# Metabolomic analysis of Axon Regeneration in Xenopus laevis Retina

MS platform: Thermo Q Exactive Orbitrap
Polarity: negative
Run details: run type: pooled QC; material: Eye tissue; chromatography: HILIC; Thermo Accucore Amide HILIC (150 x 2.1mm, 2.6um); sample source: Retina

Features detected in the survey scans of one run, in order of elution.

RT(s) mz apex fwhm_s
217 172.083 3.8e4 5
217 137.008 3.3e4 5
217 178.815 2.9e4 7
217 157.870 2.7e4 7
217 170.870 2.6e4 6
217 225.796 2.6e4 5
217 176.817 2.5e4 6
217 180.899 2.3e4 6
217 186.001 2.2e4 6
217 189.931 1.9e4 4
217 172.867 1.7e4 6
217 307.961 1.4e4 8
217 219.091 1.3e4 7
217 314.113 1.2e4 7
217 316.948 1.2e4 5
217 142.896 1.2e4 7
217 182.896 9.5e3 6
217 130.956 9.1e3 8
217 126.880 8.2e3 6
217 180.812 8.0e3 6
217 135.075 7.6e3 7
217 264.935 6.9e3 5
217 178.880 6.9e3 5
217 265.148 6.8e3 12
217 188.933 6.2e3 7
217 236.080 5.4e3 6
217 144.894 4.6e3 14
218 180.813 5.3e3 7
220 173.084 6.8e4 7
220 128.959 5.5e4 7
220 172.091 3.8e4 7
220 180.972 3.6e4 6
220 151.025 2.4e4 7
220 248.961 2.2e4 6
220 146.938 1.7e4 6
220 159.869 1.6e4 6
220 172.093 9.0e3 7
220 500.279 8.8e3 9
220 173.094 8.8e3 12
220 102.956 8.1e3 12
220 293.176 8.0e3 6
220 179.902 7.6e3 7
220 172.065 6.8e3 5
220 196.947 6.6e3 6
220 234.988 6.6e3 12
220 332.922 5.8e3 6
220 214.021 5.7e3 7
220 172.111 5.7e3 12
220 311.169 5.5e3 17
220 75.007 5.0e3 12
220 218.099 4.9e3 14
220 261.144 4.6e3 15
221 105.018 4.5e4 10
221 94.980 3.0e4 10
221 268.076 1.5e4 10
221 321.103 1.2e4 7
221 88.003 1.1e4 9
221 140.985 6.0e3 9
221 87.008 6.0e3 7
224 157.872 2.0e4 5
227 190.928 4.5e4 4
227 189.931 1.6e4 4
229 138.859 7.8e4 4
229 231.932 5.5e4 4
229 172.091 4.5e4 4
229 381.161 4.2e4 6
229 157.872 4.0e4 4
229 612.332 3.7e4 27
229 391.189 3.5e4 5
229 91.004 3.3e4 6
229 221.800 3.1e4 6
229 156.056 3.1e4 4
229 180.973 2.6e4 4
229 180.899 2.6e4 5
229 245.947 2.3e4 4
229 223.798 2.3e4 6
229 225.796 2.2e4 5
229 170.870 2.0e4 5
229 566.347 2.0e4 23
229 248.961 1.9e4 4
229 135.030 1.9e4 5
229 298.097 1.9e4 5
229 321.103 1.8e4 4
229 345.184 1.7e4 5
229 383.158 1.7e4 4
229 305.964 1.5e4 5
229 236.096 1.3e4 4
229 164.004 1.3e4 6
229 314.113 1.2e4 6
229 293.090 1.1e4 4
229 91.011 1.1e4 4
229 204.944 1.1e4 5
229 309.102 1.1e4 4
229 249.942 9.7e3 5
229 172.110 9.2e3 4
229 284.081 8.7e3 5
229 90.993 8.7e3 5
229 498.263 8.5e3 27
229 115.003 8.1e3 6
229 145.941 7.9e3 5
229 129.018 7.2e3 5
229 192.051 7.1e3 5
229 90.994 6.6e3 8
229 160.007 6.3e3 5
229 300.031 6.2e3 5
229 180.812 6.1e3 5
229 232.932 5.9e3 7
229 172.066 5.7e3 4
229 90.979 5.5e3 7
229 309.959 5.3e3 6
229 260.039 5.1e3 6
229 231.071 5.0e3 5
229 257.047 4.8e3 5
229 298.943 4.6e3 6
229 184.019 4.5e3 6
229 594.323 4.4e3 38
229 144.029 4.3e3 4
229 238.093 4.3e3 6
229 586.316 4.3e3 22
229 281.969 4.2e3 15
229 87.727 4.1e3 5
230 259.050 1.4e4 5
230 267.953 9.5e3 8
230 128.932 9.2e3 20
230 179.902 8.4e3 5
230 182.896 8.2e3 5
230 91.026 6.9e3 6
230 259.963 6.5e3 6
230 150.002 6.1e3 5
230 90.979 5.4e3 12
231 91.006 6.3e3 4
234 172.083 5.3e4 17
234 540.331 1.2e4 18
234 132.863 5.4e3 10
234 233.113 5.4e3 14
234 208.988 4.1e3 21
236 187.861 7.6e4 5
236 138.859 6.7e4 4
236 180.899 5.6e4 4
236 221.800 5.4e4 4
236 172.091 5.4e4 18
236 135.970 5.0e4 5
236 172.867 4.9e4 4
236 125.899 4.8e4 6
236 189.858 4.6e4 5
236 174.094 4.6e4 18
236 223.798 4.4e4 4
236 146.938 4.1e4 4
236 125.898 4.0e4 4
236 391.189 3.6e4 17
236 186.001 3.6e4 4
236 246.125 3.0e4 18
236 225.796 2.9e4 4
236 178.815 2.9e4 5
236 176.817 2.5e4 5
236 157.870 2.3e4 6
236 328.128 2.0e4 6
236 204.944 2.0e4 4
236 345.184 1.9e4 17
236 182.896 1.8e4 4
236 145.941 1.5e4 4
236 305.964 1.4e4 4
236 236.096 1.4e4 9
236 321.103 1.4e4 5
236 128.932 1.3e4 4
236 188.933 1.3e4 4
236 182.022 1.2e4 14
236 293.176 1.2e4 6
236 164.004 1.2e4 6
236 277.131 1.1e4 5
236 264.136 1.1e4 10
236 270.066 1.0e4 5
236 142.896 9.1e3 10
236 267.074 9.0e3 6
236 129.055 8.9e3 5
236 155.970 8.8e3 5
236 169.873 8.6e3 4
236 174.864 7.9e3 8
236 178.017 7.4e3 6
236 230.007 7.3e3 10
236 203.947 6.7e3 7
236 258.916 6.7e3 5
236 249.099 6.6e3 12
236 185.865 6.1e3 4
236 119.993 6.1e3 28
236 121.003 5.4e3 6
236 167.931 4.8e3 4
236 264.935 4.7e3 5
236 194.924 4.6e3 5
236 260.104 4.5e3 17
236 308.172 4.1e3 5
236 111.019 4.1e3 16
237 189.931 7.1e4 5
237 150.041 6.5e4 4
237 158.846 5.5e4 5
237 172.084 4.8e4 13
237 128.959 4.4e4 4
237 68.994 3.3e4 12
237 180.973 3.0e4 6
237 196.047 2.4e4 8
